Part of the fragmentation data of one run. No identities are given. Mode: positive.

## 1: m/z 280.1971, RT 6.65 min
79.0579 ... 132
84.9340 ... 127
95.0856 ... 118
98.0626 ... 130
107.0899 ... 113
109.1015 ... 152
110.1007 ... 161
121.0882 ... 122
123.0825 ... 110
136.1212 ... 130
149.0276 ... 221
150.0925 ... 289
152.1077 ... 300
153.0620 ... 110
155.1076 ... 116
164.1126 ... 135
165.0840 ... 199
173.9553 ... 115
195.0918 ... 255
224.1333 ... 1000
225.1346 ... 187
280.1957 ... 697

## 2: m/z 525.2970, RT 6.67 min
86.0976 ... 83
160.0481 ... 77
171.1431 ... 76
172.1009 ... 163
172.9500 ... 78
186.1160 ... 76
192.0690 ... 67
226.0765 ... 83
227.0383 ... 68
254.1060 ... 88
261.9973 ... 69
274.0375 ... 67
293.2240 ... 86
299.8474 ... 78
322.0889 ... 71
345.1977 ... 69
372.2076 ... 80
402.0718 ... 74
422.5097 ... 82
442.1630 ... 74
484.2091 ... 69
525.2982 ... 1000

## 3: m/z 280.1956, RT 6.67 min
101.0675 ... 127
105.0351 ... 182
124.0857 ... 112
125.0986 ... 122
145.1090 ... 132
146.9779 ... 115
152.0651 ... 290
153.1087 ... 113
165.0725 ... 335
166.0779 ... 233
167.0889 ... 1000
176.0627 ... 142
177.0764 ... 327
178.0787 ... 433
180.0883 ... 148
194.0812 ... 312
195.0833 ... 362
195.1121 ... 182
205.0728 ... 145
223.0786 ... 260
224.1326 ... 462
280.1982 ... 353

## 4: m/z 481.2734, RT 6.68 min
87.0485 ... 147
128.0390 ... 115
172.1007 ... 381
187.0881 ... 124
191.0101 ... 125
195.0644 ... 117
208.9341 ... 114
215.0028 ... 112
231.0636 ... 127
232.0285 ... 119
247.0400 ... 124
249.1064 ... 119
254.1132 ... 127
254.1578 ... 151
259.0968 ... 119
272.1847 ... 119
284.1256 ... 125
287.1526 ... 130
301.1465 ... 120
332.1155 ... 127
334.1545 ... 120
481.2722 ... 1000

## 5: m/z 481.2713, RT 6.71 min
114.0921 ... 63
130.0911 ... 58
140.0708 ... 61
157.0952 ... 55
162.0714 ... 67
185.0202 ... 56
192.8941 ... 65
201.1215 ... 55
217.0422 ... 100
225.0898 ... 67
228.9956 ... 56
231.0789 ... 68
255.2589 ... 80
269.0294 ... 56
277.1793 ... 61
305.1268 ... 58
316.0317 ... 82
320.0091 ... 63
335.7300 ... 55
350.1891 ... 63
478.9268 ... 60
481.2709 ... 1000

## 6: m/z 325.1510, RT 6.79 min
129.0729 ... 180
165.0756 ... 394
167.0889 ... 1000
168.0918 ... 282
176.0681 ... 121
177.0748 ... 168
178.0802 ... 672
179.0883 ... 449
190.9993 ... 119
194.0770 ... 165
195.0848 ... 707
196.0874 ... 154
205.0687 ... 615
205.1078 ... 144
206.0742 ... 122
209.0665 ... 116
213.1678 ... 113
223.0816 ... 615
224.0863 ... 171
233.0659 ... 302
251.0761 ... 200
281.0916 ... 156

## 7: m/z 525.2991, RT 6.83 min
110.0746 ... 75
128.9057 ... 64
158.0821 ... 59
158.9735 ... 58
172.1024 ... 120
177.0555 ... 64
182.0864 ... 77
183.1475 ... 67
197.1019 ... 76
212.0944 ... 106
233.9917 ... 60
244.1491 ... 61
256.0659 ... 58
267.1650 ... 66
290.0152 ... 64
322.9171 ... 73
346.1496 ... 62
348.7507 ... 75
355.2212 ... 60
443.8604 ... 86
479.7141 ... 67
525.2958 ... 1000

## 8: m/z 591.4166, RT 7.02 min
86.1029 ... 49
95.0894 ... 41
97.9936 ... 41
115.0728 ... 44
138.1332 ... 46
163.0826 ... 46
172.0960 ... 68
177.1286 ... 52
290.0530 ... 39
301.1427 ... 41
319.1698 ... 41
347.0560 ... 46
349.2740 ... 52
351.1414 ... 39
365.1426 ... 105
417.1248 ... 45
447.3637 ... 45
493.6630 ... 41
525.2936 ... 77
531.3007 ... 58
551.3007 ... 40
591.4187 ... 1000

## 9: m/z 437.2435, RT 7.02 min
89.9843 ... 78
110.9815 ... 83
126.0574 ... 73
150.9883 ... 67
155.0776 ... 83
158.0898 ... 76
160.0604 ... 73
165.0735 ... 72
179.0412 ... 88
193.1173 ... 67
199.0516 ... 93
209.9147 ... 68
210.0012 ... 76
242.0908 ... 78
252.1397 ... 68
288.1265 ... 69
297.1408 ... 85
317.8678 ... 68
347.8600 ... 83
371.2299 ... 67
373.0705 ... 67
437.2428 ... 1000

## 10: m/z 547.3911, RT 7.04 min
86.1012 ... 41
130.0910 ... 34
133.0802 ... 32
135.0226 ... 38
140.0109 ... 42
150.0396 ... 34
172.0986 ... 53
179.1050 ... 33
209.0976 ... 34
217.0798 ... 34
226.1105 ... 32
237.1246 ... 38
245.0690 ... 37
253.1381 ... 35
256.9602 ... 32
269.1918 ... 33
279.1546 ... 33
311.2048 ... 33
325.2212 ... 40
404.0307 ... 32
492.1271 ... 35
547.3906 ... 1000

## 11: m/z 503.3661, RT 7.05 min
87.0481 ... 36
128.9348 ... 25
164.9228 ... 25
174.0835 ... 30
187.1231 ... 27
195.7671 ... 23
209.1551 ... 25
236.8636 ... 22
241.0945 ... 27
260.8239 ... 25
265.9889 ... 26
278.1824 ... 26
279.2490 ... 22
291.2051 ... 30
295.0133 ... 22
313.1189 ... 22
341.2736 ... 28
345.2548 ... 22
367.2725 ... 22
368.0234 ... 25
499.1414 ... 22
503.3643 ... 1000

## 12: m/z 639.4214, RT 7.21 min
133.0002 ... 51
164.9257 ... 45
188.0764 ... 47
200.1106 ... 40
218.9146 ... 42
247.0620 ... 38
283.1883 ... 42
301.1466 ... 150
302.1461 ... 58
355.0341 ... 54
357.2436 ... 68
361.9933 ... 46
373.2056 ... 44
378.8951 ... 47
381.1310 ... 48
408.7761 ... 38
411.1467 ... 42
524.0809 ... 48
561.4082 ... 40
604.1993 ... 48
629.8594 ... 46
639.4216 ... 1000

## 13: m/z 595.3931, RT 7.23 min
99.9735 ... 47
116.0689 ... 52
120.1540 ... 56
151.1427 ... 50
156.0797 ... 49
187.1183 ... 53
301.1525 ... 139
302.1447 ... 75
303.1926 ... 53
315.1975 ... 97
317.1204 ... 82
317.2104 ... 58
319.1674 ... 61
319.2307 ... 191
321.2150 ... 60
322.2856 ... 56
325.1469 ... 50
371.1620 ... 49
380.1568 ... 48
381.7021 ... 53
444.2507 ... 48
595.3923 ... 1000

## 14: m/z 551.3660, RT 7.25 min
87.0429 ... 42
87.8888 ... 42
123.1230 ... 45
135.0139 ... 54
172.1029 ... 53
172.9974 ... 48
254.1027 ... 43
275.1949 ... 57
277.2168 ... 51
278.1701 ... 43
282.2563 ... 50
288.1545 ... 41
301.1444 ... 48
304.9710 ... 41
319.2278 ... 56
327.2365 ... 57
337.1853 ... 48
425.2240 ... 41
465.2618 ... 101
482.8289 ... 41
495.2603 ... 45
551.3690 ... 1000

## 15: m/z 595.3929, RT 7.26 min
168.0654 ... 65
168.1582 ... 72
184.0799 ... 64
185.0819 ... 68
191.1259 ... 72
199.0803 ... 65
213.1245 ... 66
214.1268 ... 75
263.2672 ... 86
274.1467 ... 66
291.2299 ... 65
301.1490 ... 81
303.9478 ... 79
315.2094 ... 79
319.2310 ... 75
345.2376 ... 70
357.2142 ... 70
391.3001 ... 65
500.8945 ... 71
525.3037 ... 65
593.2830 ... 65
595.3933 ... 1000

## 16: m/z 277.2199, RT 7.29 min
121.0339 ... 107
133.1035 ... 40
149.0271 ... 1000
150.0291 ... 106

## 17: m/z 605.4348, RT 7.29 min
97.1025 ... 51
110.9797 ... 52
186.1108 ... 51
191.1194 ... 82
233.0413 ... 53
236.9508 ... 52
301.1598 ... 53
304.8389 ... 51
325.2109 ... 53
327.2398 ... 239
328.2424 ... 93
329.2110 ... 53
345.2396 ... 76
345.2927 ... 53
346.2686 ... 57
395.1625 ... 50
401.2636 ... 49
453.2874 ... 67
457.1893 ... 63
559.7119 ... 50
568.7398 ... 55
605.4348 ... 1000

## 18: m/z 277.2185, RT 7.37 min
93.0364 ... 45
95.0857 ... 52
107.0880 ... 49
109.1009 ... 45
111.0781 ... 41
121.0332 ... 135
122.1098 ... 56
135.1177 ... 82
143.0880 ... 45
149.0270 ... 1000
150.0291 ... 160
161.0759 ... 49
161.1011 ... 40
173.1358 ... 56
207.1280 ... 55
243.1193 ... 45

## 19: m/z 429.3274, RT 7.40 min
95.0935 ... 120
112.0882 ... 76
164.9207 ... 79
172.0990 ... 144
194.0997 ... 98
203.1904 ... 82
206.9679 ... 81
224.7918 ... 106
226.9635 ... 88
234.9660 ... 84
240.0936 ... 91
250.8573 ... 85
289.0390 ... 77
307.6914 ... 82
311.3010 ... 139
312.3016 ... 103
315.1997 ... 91
320.1516 ... 97
330.0434 ... 89
382.2887 ... 82
402.2437 ... 84
429.3250 ... 1000

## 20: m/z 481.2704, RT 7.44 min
85.0990 ... 74
123.1201 ... 63
130.0889 ... 65
135.1177 ... 67
143.1118 ... 75
158.0277 ... 63
176.1199 ... 76
198.0885 ... 64
212.1561 ... 66
232.1044 ... 80
249.1223 ... 64
249.1725 ... 72
250.8604 ... 67
263.1637 ... 64
310.2980 ... 66
345.2478 ... 91
387.0684 ... 70
387.1349 ... 68
409.7616 ... 69
479.0140 ... 65
479.2644 ... 83
481.2711 ... 1000

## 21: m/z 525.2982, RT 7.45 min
86.0977 ... 68
148.0016 ... 74
158.0847 ... 63
172.0994 ... 91
175.1162 ... 79
175.1451 ... 71
191.0652 ... 69
254.1120 ... 75
265.0438 ... 72
293.1766 ... 68
301.1479 ... 106
326.1762 ... 71
327.2361 ... 63
329.2133 ... 64
401.2356 ... 70
412.2440 ... 75
474.5434 ... 67
518.1594 ... 69
518.2725 ... 68
522.6049 ... 108
523.3160 ... 97
525.2980 ... 1000

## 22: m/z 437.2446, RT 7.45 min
101.0640 ... 104
106.0332 ... 103
107.0880 ... 86
161.0128 ... 112
171.0029 ... 86
174.9944 ... 86
183.0130 ... 97
195.1840 ... 89
201.0003 ... 92
204.1436 ... 86
209.1268 ... 103
211.0457 ... 100
266.9014 ... 119
289.1808 ... 87
319.2061 ... 107
321.2550 ... 110
323.1247 ... 91
330.1986 ... 89
340.1077 ... 87
341.1680 ... 89
422.3835 ... 104
437.2449 ... 1000

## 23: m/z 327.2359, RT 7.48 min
79.0543 ... 197
80.0596 ... 123
83.0865 ... 94
95.0929 ... 110
96.0436 ... 84
123.1181 ... 89
179.1939 ... 90
183.0614 ... 86
185.0706 ... 83
187.1148 ... 96
190.0168 ... 97
195.1726 ... 87
205.9793 ... 83
206.1953 ... 96
207.2164 ... 91
214.9532 ... 93
229.9860 ... 81
255.1347 ... 81
256.9669 ... 99
293.2681 ... 83
325.2062 ... 131
327.2360 ... 1000

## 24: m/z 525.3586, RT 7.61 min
116.0707 ... 62
130.0892 ... 62
161.0983 ... 61
161.1462 ... 62
171.1195 ... 66
172.1003 ... 104
202.1485 ... 65
209.0315 ... 65
212.0873 ... 79
254.1048 ... 152
278.1725 ... 64
301.1417 ... 82
325.1352 ... 83
331.2195 ... 65
334.2449 ... 96
335.2196 ... 75
355.2320 ... 63
385.1809 ... 70
388.0928 ... 62
389.2544 ... 72
451.3203 ... 66
525.3575 ... 1000

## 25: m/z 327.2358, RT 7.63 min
83.0158 ... 133
88.0805 ... 94
106.0965 ... 109
109.1027 ... 76
119.0883 ... 84
121.1065 ... 81
131.0906 ... 82
137.0164 ... 85
138.0678 ... 94
151.0665 ... 81
154.0767 ... 80
160.9772 ... 84
179.9787 ... 94
191.0895 ... 76
217.1707 ... 80
238.1321 ... 85
249.1626 ... 77
256.9093 ... 79
276.9803 ... 79
287.2331 ... 79
325.2184 ... 162
327.2345 ... 1000

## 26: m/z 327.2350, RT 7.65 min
91.0566 ... 79
95.0874 ... 82
101.0773 ... 70
121.0250 ... 78
133.1123 ... 70
137.0047 ... 75
137.1327 ... 71
142.0765 ... 88
149.1328 ... 83
151.1129 ... 82
151.1568 ... 70
152.9363 ... 89
189.1564 ... 78
195.1390 ... 71
197.1351 ... 70
200.9913 ... 80
217.1941 ... 71
241.1576 ... 70
284.1754 ... 70
319.0916 ... 80
325.1991 ... 102
327.2362 ... 1000

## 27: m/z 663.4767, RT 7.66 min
95.0874 ... 70
233.8667 ... 60
245.0877 ... 58
282.1283 ... 71
290.9033 ... 59
297.2572 ... 59
299.2724 ... 72
300.9633 ... 73
343.2202 ... 69
348.2753 ... 71
376.2527 ... 81
418.2175 ... 68
419.2792 ... 58
446.2711 ... 57
460.1126 ... 59
513.2692 ... 65
514.1567 ... 57
568.2783 ... 63
611.9182 ... 59
618.0456 ... 58
660.9128 ... 58
663.4788 ... 1000

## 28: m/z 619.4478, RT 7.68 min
177.0517 ... 44
181.1457 ... 27
226.9239 ... 35
249.1434 ... 26
279.9353 ... 26
283.0202 ... 26
323.2056 ... 27
336.1405 ... 30
342.2470 ... 26
343.2386 ... 47
352.9871 ... 26
376.2596 ... 29
400.3069 ... 28
414.0004 ... 36
476.0028 ... 52
477.9980 ... 38
517.3420 ... 27
540.0022 ... 57
558.0123 ... 29
558.0466 ... 28
617.7830 ... 27
619.4507 ... 1000

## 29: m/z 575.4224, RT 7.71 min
90.9768 ... 21
110.0285 ... 24
142.1261 ... 23
149.1107 ... 22
158.9756 ... 25
159.1210 ... 24
172.0983 ... 40
172.1296 ... 22
173.1022 ... 32
175.9214 ... 25
177.0516 ... 25
199.9834 ... 25
217.1176 ... 22
227.9491 ... 23
249.0931 ... 22
297.1163 ... 27
301.1430 ... 22
321.2527 ... 26
517.3267 ... 24
535.3058 ... 23
573.2908 ... 21
575.4221 ... 1000

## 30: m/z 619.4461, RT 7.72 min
107.0937 ... 117
135.9410 ... 122
173.1090 ... 126
209.1174 ... 117
216.1433 ... 137
250.7870 ... 139
269.9421 ... 130
290.9300 ... 124
301.1539 ... 200
329.9590 ... 119
335.2227 ... 232
349.0543 ... 130
358.8598 ... 134
363.2677 ... 149
449.1389 ... 122
467.0024 ... 119
476.0024 ... 298
477.9946 ... 186
540.0172 ... 429
578.2149 ... 143
602.0492 ... 169
619.4493 ... 1000

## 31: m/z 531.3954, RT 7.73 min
109.0237 ... 20
133.0869 ... 27
147.1174 ... 22
159.0953 ... 32
172.0992 ... 115
181.0976 ... 24
184.0764 ... 21
209.0543 ... 20
236.1754 ... 32
261.1640 ... 20
270.1970 ... 20
301.1392 ... 41
324.7120 ... 21
349.1861 ... 22
364.7850 ... 21
365.1985 ... 21
420.1829 ... 21
434.9798 ... 21
519.8694 ... 23
528.3794 ... 25
529.3402 ... 29
531.3951 ... 1000

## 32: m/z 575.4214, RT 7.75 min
59.9475 ... 106
124.0699 ... 99
136.0616 ... 119
217.1470 ... 100
282.2817 ... 100
293.2164 ... 135
301.1453 ... 168
303.9707 ... 111
311.2536 ... 99
325.2208 ... 104
327.1415 ... 107
343.2244 ... 100
345.2028 ... 106
347.0370 ... 137
347.2481 ... 130
365.1458 ... 107
376.3408 ... 100
384.0110 ... 104
404.2141 ... 145
452.1606 ... 106
546.2802 ... 109
575.4201 ... 1000

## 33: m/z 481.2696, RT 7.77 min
89.0589 ... 58
130.0885 ... 54
133.0910 ... 150
158.0823 ... 50
168.0700 ... 58
172.0977 ... 116
188.0869 ... 53
199.0263 ... 49
212.0845 ... 51
254.1051 ... 52
265.2308 ... 59
273.1854 ... 52
281.2809 ... 51
284.1787 ... 54
293.0499 ... 53
319.0490 ... 50
337.1476 ... 59
375.2159 ... 53
390.2456 ... 64
415.2390 ... 50
478.2691 ... 59
481.2708 ... 1000

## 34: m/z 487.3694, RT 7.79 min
84.9686 ... 56
117.9931 ... 54
148.9337 ... 52
158.0872 ... 69
158.9682 ... 92
164.9227 ... 55
172.1048 ... 81
185.0296 ... 61
215.0635 ... 55
222.2352 ... 52
231.1144 ... 52
262.1126 ... 68
263.1595 ... 51
285.1948 ... 57
311.2943 ... 52
312.3037 ... 145
378.2003 ... 61
384.0461 ... 54
399.0513 ... 58
403.0081 ... 52
404.1382 ... 53
487.3686 ... 1000

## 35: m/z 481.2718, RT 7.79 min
116.0749 ... 76
119.0882 ... 69
133.0906 ... 150
136.1196 ... 74
158.0822 ... 78
172.0997 ... 149
187.1148 ... 63
191.1058 ... 65
199.0991 ... 66
212.0951 ... 74
216.9128 ... 67
237.1581 ... 74
254.1161 ... 80
291.1506 ... 72
293.2097 ... 69
294.1396 ... 64
310.2095 ... 71
343.2291 ... 76
407.8471 ... 68
419.2667 ... 65
477.4041 ... 72
481.2699 ... 1000

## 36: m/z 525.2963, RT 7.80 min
130.0952 ... 52
139.0832 ... 55
158.9957 ... 52
160.0854 ... 56
161.1410 ... 67
164.9278 ... 65
170.9737 ... 43
175.1446 ... 46
181.1217 ... 44
186.0640 ... 44
214.1288 ... 47
226.0923 ... 44
238.8816 ... 56
305.2559 ... 49
311.1555 ... 44
329.2086 ... 46
385.1947 ... 44
411.1335 ... 50
492.6604 ... 51
510.1436 ... 49
523.2684 ... 49
525.2950 ... 1000

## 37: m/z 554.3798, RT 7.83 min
95.0835 ... 40
108.0918 ... 45
130.0934 ... 42
138.9099 ... 41
165.1117 ... 45
175.1513 ... 56
184.8966 ... 65
194.0852 ... 39
194.1129 ... 39
245.1219 ... 42
259.1443 ... 42
273.1197 ... 43
291.2389 ... 39
308.1499 ... 91
313.2068 ... 43
339.7219 ... 40
360.1304 ... 43
390.2651 ... 56
447.3056 ... 52
524.3300 ... 41
551.5148 ... 63
554.3799 ... 1000

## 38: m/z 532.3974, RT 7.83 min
99.0856 ... 399
102.0590 ... 451
115.0799 ... 922
161.1385 ... 451
172.1023 ... 1000
207.1160 ... 484
215.1103 ... 431
235.1604 ... 412
235.9108 ... 431
240.8582 ... 425
249.1436 ... 412
254.1035 ... 582
281.1908 ... 431
284.0882 ... 438
343.2241 ... 503
347.2224 ... 431
412.1016 ... 458
412.9575 ... 431
422.8441 ... 438
475.3738 ... 418
529.2345 ... 412
532.4012 ... 804

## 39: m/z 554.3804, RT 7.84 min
98.0606 ... 35
117.0924 ... 64
140.0628 ... 38
172.0992 ... 37
193.0953 ... 39
197.1464 ... 38
211.1522 ... 39
234.1493 ... 54
254.1137 ... 44
275.1540 ... 37
299.2590 ... 36
301.1479 ... 60
308.1583 ... 37
315.2064 ... 38
337.1568 ... 36
389.2629 ... 61
413.2853 ... 37
447.2946 ... 36
448.3076 ... 38
470.4723 ... 42
526.3654 ... 40
554.3822 ... 1000

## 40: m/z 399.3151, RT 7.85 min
97.9563 ... 135
100.9616 ... 86
109.0654 ... 89
136.9304 ... 86
141.1848 ... 109
142.1596 ... 149
146.1043 ... 95
172.0998 ... 108
173.0623 ... 89
179.1770 ... 117
181.0905 ... 94
182.9968 ... 102
185.0597 ... 83
188.1035 ... 95
195.0670 ... 108
239.0879 ... 102
251.0300 ... 94
259.1830 ... 85
312.3001 ... 92
317.2765 ... 97
359.1394 ... 100
399.3140 ... 1000

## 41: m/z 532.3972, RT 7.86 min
81.0701 ... 311
87.0464 ... 278
108.0870 ... 508
130.0751 ... 250
163.9747 ... 307
172.1002 ... 863
175.1396 ... 383
194.0799 ... 375
199.1583 ... 254
212.1123 ... 254
227.9827 ... 254
240.0817 ... 278
254.1074 ... 444
258.1153 ... 299
268.9149 ... 299
273.1134 ... 258
284.2293 ... 303
289.1500 ... 258
293.9833 ... 258
312.2018 ... 270
317.2694 ... 258
532.4007 ... 1000

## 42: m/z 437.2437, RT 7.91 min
87.0471 ... 93
97.1043 ... 89
116.0739 ... 151
125.1441 ... 68
128.9280 ... 77
140.0016 ... 79
156.9772 ... 65
158.0893 ... 63
165.0098 ... 66
169.0637 ... 66
177.1658 ... 65
191.1720 ... 76
216.0678 ... 65
239.1677 ... 71
296.0899 ... 84
327.1816 ... 65
371.6706 ... 75
375.2470 ... 68
418.1894 ... 67
418.3130 ... 74
435.2340 ... 67
437.2432 ... 1000

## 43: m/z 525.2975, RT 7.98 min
172.0970 ... 201
186.1291 ... 111
188.1604 ... 85
192.8354 ... 96
201.1575 ... 84
211.1541 ... 95
218.1600 ... 93
233.1709 ... 89
251.7735 ... 92
254.1077 ... 84
267.0921 ... 89
290.9811 ... 92
293.1791 ... 77
301.1390 ... 84
305.3030 ... 96
310.2340 ... 89
319.2690 ... 78
333.2351 ... 93
373.2430 ... 80
389.2603 ... 95
462.0502 ... 86
525.2936 ... 1000

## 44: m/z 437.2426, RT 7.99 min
99.9056 ... 111
100.0785 ... 71
107.9678 ... 102
116.0694 ... 152
129.0431 ... 77
163.1508 ... 82
181.1271 ... 89
186.0993 ... 112
189.1679 ... 103
193.1033 ... 86
193.1585 ... 75
208.0783 ... 81
223.9216 ... 75
236.1612 ... 75
237.1734 ... 76
242.3009 ... 84
252.9924 ... 82
345.0367 ... 80
393.2473 ... 91
421.3166 ... 85
424.7263 ... 82
437.2431 ... 1000

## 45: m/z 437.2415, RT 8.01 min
98.0644 ... 62
122.0567 ... 71
127.0838 ... 59
136.0779 ... 106
153.0370 ... 73
164.0177 ... 64
167.0072 ... 55
171.0335 ... 65
181.0388 ... 63
184.8918 ... 57
222.8639 ... 62
227.1816 ... 62
237.0418 ... 56
245.1965 ... 59
248.9835 ... 56
259.1570 ... 55
289.0819 ... 58
325.1779 ... 73
332.1003 ... 58
343.2224 ... 58
370.7471 ... 54
437.2460 ... 1000

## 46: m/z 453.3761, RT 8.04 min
86.0995 ... 425
87.1056 ... 163
101.0753 ... 135
115.0514 ... 109
115.9529 ... 114
116.0737 ... 1000
116.1007 ... 100
117.0763 ... 128
164.9407 ... 102
183.0343 ... 126
184.8848 ... 130
238.0039 ... 118
254.1511 ... 126
257.1004 ... 107
290.1341 ... 125
310.3192 ... 121
325.9492 ... 126
338.8103 ... 114
352.9577 ... 104
377.2710 ... 112
394.2415 ... 102
451.2231 ... 186

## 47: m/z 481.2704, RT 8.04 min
80.9531 ... 49
83.0882 ... 68
89.0626 ... 65
101.0614 ... 59
119.9793 ... 40
136.0663 ... 44
148.0932 ... 49
158.0876 ... 41
184.8986 ... 52
185.8968 ... 50
186.1148 ... 96
265.1499 ... 46
268.9407 ... 48
305.1608 ... 41
343.2350 ... 44
370.0243 ... 42
423.3348 ... 41
429.9370 ... 42
464.3649 ... 43
478.3821 ... 41
479.3130 ... 60
481.2702 ... 1000

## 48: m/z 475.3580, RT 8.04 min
121.1033 ... 91
138.0547 ... 365
154.0914 ... 98
172.0949 ... 103
185.0163 ... 90
185.1190 ... 99
190.0988 ... 86
191.9753 ... 99
197.0737 ... 90
198.0712 ... 94
198.0907 ... 127
218.1237 ... 95
225.0745 ... 86
231.1176 ... 91
302.1438 ... 91
360.2927 ... 111
378.3048 ... 352
378.3799 ... 94
379.3102 ... 190
383.1081 ... 86
473.2139 ... 88
475.3560 ... 1000

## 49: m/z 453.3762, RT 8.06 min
80.9495 ... 82
86.1009 ... 182
91.0547 ... 66
111.1197 ... 73
116.0735 ... 1000
135.0803 ... 67
174.9763 ... 69
190.1179 ... 76
191.1224 ... 73
193.1642 ... 75
215.1861 ... 78
217.1325 ... 76
224.0824 ... 75
269.9653 ... 73
310.7596 ... 72
340.3781 ... 76
345.9532 ... 77
375.2775 ... 76
378.2175 ... 69
383.0147 ... 76
435.2286 ... 79
451.2530 ... 295

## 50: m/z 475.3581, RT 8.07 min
102.0610 ... 91
108.0815 ... 107
120.0817 ... 96
138.0561 ... 386
158.0898 ... 98
178.9773 ... 101
185.0789 ... 133
186.0885 ... 101
198.0712 ... 93
225.0741 ... 251
230.1214 ... 98
232.1068 ... 99
253.1570 ... 113
254.9376 ... 102
284.8258 ... 101
298.2863 ... 96
313.7347 ... 95
360.3023 ... 95
378.3058 ... 516
379.3091 ... 149
392.3414 ... 102
475.3585 ... 1000

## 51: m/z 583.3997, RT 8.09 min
46.9148 ... 27
89.0613 ... 62
91.1039 ... 37
93.0705 ... 35
131.0128 ... 28
133.0889 ... 52
146.8522 ... 27
164.9252 ... 43
184.8917 ... 43
193.0866 ... 27
206.1528 ... 28
211.1004 ... 73
263.2271 ... 33
297.1815 ... 27
389.2469 ... 30
409.1807 ... 29
430.2910 ... 30
440.3066 ... 27
447.2923 ... 47
564.3827 ... 28
581.3323 ... 41
583.3998 ... 1000

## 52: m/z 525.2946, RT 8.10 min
111.1217 ... 70
113.0832 ... 72
133.0876 ... 116
151.1151 ... 67
172.1009 ... 137
184.9755 ... 66
190.0519 ... 71
190.0766 ... 78
223.1963 ... 78
261.0707 ... 68
269.1230 ... 72
291.1979 ... 67
301.1439 ... 115
301.2250 ... 74
301.9465 ... 78
339.2307 ... 85
340.1797 ... 88
391.0111 ... 81
391.0504 ... 78
405.4538 ... 77
463.3046 ... 90
525.2960 ... 1000

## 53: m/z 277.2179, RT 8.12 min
105.0809 ... 60
111.0461 ... 67
118.9686 ... 61
121.0288 ... 117
121.0482 ... 98
121.0657 ... 63
123.0863 ... 60
133.1095 ... 87
134.0722 ... 65
149.0266 ... 1000
150.0332 ... 75
166.0577 ... 67
168.9752 ... 73
189.1346 ... 141
191.1053 ... 64
193.1249 ... 67
209.0768 ... 65
217.1319 ... 63
219.2165 ... 77
228.1468 ... 79
234.1974 ... 84
246.1180 ... 63

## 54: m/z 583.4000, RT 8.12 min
94.0664 ... 43
117.0914 ... 42
133.0889 ... 45
174.1039 ... 36
184.8937 ... 71
186.1305 ... 38
193.0846 ... 34
202.0235 ... 33
211.1000 ... 111
211.1277 ... 58
251.1928 ... 36
331.2234 ... 40
357.9071 ... 37
371.2328 ... 36
389.2573 ... 38
409.2081 ... 37
411.0922 ... 33
424.7867 ... 39
505.3401 ... 35
530.3860 ... 33
577.3682 ... 44
583.3998 ... 1000

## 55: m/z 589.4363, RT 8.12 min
139.1368 ... 83
172.0992 ... 123
177.1095 ... 72
184.8933 ... 69
188.0727 ... 76
193.0945 ... 94
211.1687 ... 89
224.1829 ... 68
288.2200 ... 77
301.1477 ... 69
303.1976 ... 72
327.7487 ... 76
335.1384 ... 71
335.2282 ... 113
365.2285 ... 71
376.2628 ... 74
387.2031 ... 78
427.1539 ... 71
483.8264 ... 69
512.4302 ... 73
525.2989 ... 101
589.4359 ... 1000

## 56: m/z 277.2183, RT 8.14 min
74.0287 ... 90
91.0734 ... 85
93.0743 ... 126
107.0884 ... 102
119.0858 ... 100
121.0360 ... 92
149.0255 ... 1000
150.0254 ... 185
159.1208 ... 98
160.9969 ... 81
167.1046 ... 93
169.9819 ... 124
171.9599 ... 104
172.1006 ... 192
177.0964 ... 85
189.0828 ... 81
191.1522 ... 97
195.0885 ... 107
203.8870 ... 119
259.1149 ... 86
264.1371 ... 90
275.1167 ... 95

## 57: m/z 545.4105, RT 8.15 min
83.0862 ... 91
149.0984 ... 85
170.0571 ... 74
175.1179 ... 79
176.1348 ... 76
181.1214 ... 74
233.1462 ... 86
238.1198 ... 97
254.1188 ... 77
256.2717 ... 77
272.7282 ... 81
301.1418 ... 128
315.1924 ... 79
356.2170 ... 77
370.0922 ... 103
378.2978 ... 83
397.9871 ... 77
401.3012 ... 77
468.2356 ... 77
508.4829 ... 93
542.4761 ... 76
545.4077 ... 1000

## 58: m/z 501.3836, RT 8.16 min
119.9987 ... 33
127.0411 ... 37
158.9630 ... 37
166.0836 ... 36
171.0983 ... 37
177.1124 ... 40
229.1060 ... 34
234.0791 ... 38
248.1903 ... 45
252.8878 ... 38
263.1928 ... 34
268.1266 ... 41
281.1171 ... 45
286.1454 ... 36
301.1476 ... 36
325.8123 ... 34
342.1990 ... 37
405.7659 ... 34
408.7103 ... 37
461.1913 ... 40
466.3711 ... 36
501.3834 ... 1000

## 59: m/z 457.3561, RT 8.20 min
89.0663 ... 42
105.0669 ... 37
122.0676 ... 45
158.0846 ... 40
161.0955 ... 51
183.0260 ... 46
199.1860 ... 45
203.1811 ... 42
207.0186 ... 38
208.1298 ... 52
212.0973 ... 65
237.1151 ... 37
253.1378 ... 43
254.0304 ... 38
261.1319 ... 45
271.1716 ... 43
272.2529 ... 42
340.1615 ... 40
417.2786 ... 37
453.7597 ... 37
455.3036 ... 75
457.3566 ... 1000

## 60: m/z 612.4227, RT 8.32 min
105.9980 ... 40
172.1374 ... 39
177.0939 ... 33
198.1157 ... 36
210.0671 ... 39
277.9499 ... 32
282.0078 ... 40
305.0077 ... 35
313.1747 ... 32
313.2195 ... 32
315.9423 ... 45
321.1362 ... 35
326.8754 ... 38
330.2371 ... 34
331.0901 ... 40
347.2628 ... 35
448.3034 ... 39
466.0536 ... 40
503.3223 ... 36
561.5356 ... 34
563.3900 ... 42
612.4225 ... 1000

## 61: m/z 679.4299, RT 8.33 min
109.1005 ... 38
121.1053 ... 41
184.8908 ... 37
189.0913 ... 37
247.1049 ... 37
262.1478 ... 36
267.1294 ... 49
267.3259 ... 36
288.1901 ... 36
346.8481 ... 38
376.1632 ... 37
395.1967 ... 38
397.8408 ... 38
405.2216 ... 37
489.1807 ... 42
525.4315 ... 38
549.3307 ... 41
559.3239 ... 39
607.2304 ... 37
613.3450 ... 46
677.4038 ... 54
679.4289 ... 1000

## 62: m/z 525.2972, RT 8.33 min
87.0499 ... 92
101.0652 ... 84
162.9197 ... 87
168.0697 ... 78
172.0979 ... 82
184.0487 ... 72
184.8990 ... 72
185.0133 ... 78
214.9934 ... 72
247.1309 ... 74
277.1816 ... 76
297.2569 ... 79
325.2637 ... 90
329.0064 ... 103
357.2387 ... 76
371.3212 ... 84
417.7496 ... 79
465.2815 ... 73
477.3430 ... 78
508.4431 ... 74
523.3181 ... 93
525.2948 ... 1000

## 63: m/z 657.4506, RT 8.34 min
149.0632 ... 106
161.0878 ... 97
163.1130 ... 206
172.1009 ... 106
184.8924 ... 105
205.1307 ... 97
219.1785 ... 171
259.1697 ... 106
267.1280 ... 878
268.1320 ... 298
323.1910 ... 1000
324.1939 ... 257
325.2000 ... 107
365.1988 ... 124
379.2538 ... 108
415.1763 ... 270
416.1831 ... 137
433.1863 ... 178
471.2468 ... 141
472.2450 ... 84
527.3079 ... 193
528.3137 ... 92

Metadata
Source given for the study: environmental samples
Instrument: maXis
Preparation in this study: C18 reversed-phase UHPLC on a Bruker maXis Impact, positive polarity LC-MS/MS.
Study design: Bacteria isolated from several cave sites were profiled by untargeted LC-MS/MS metabolomics. Samples were run on multi-well plates together with blank and wash runs.
Setting: cave
Material: bacterial isolate
Study: Cave Bacteria Metabolic Profiling
MassIVE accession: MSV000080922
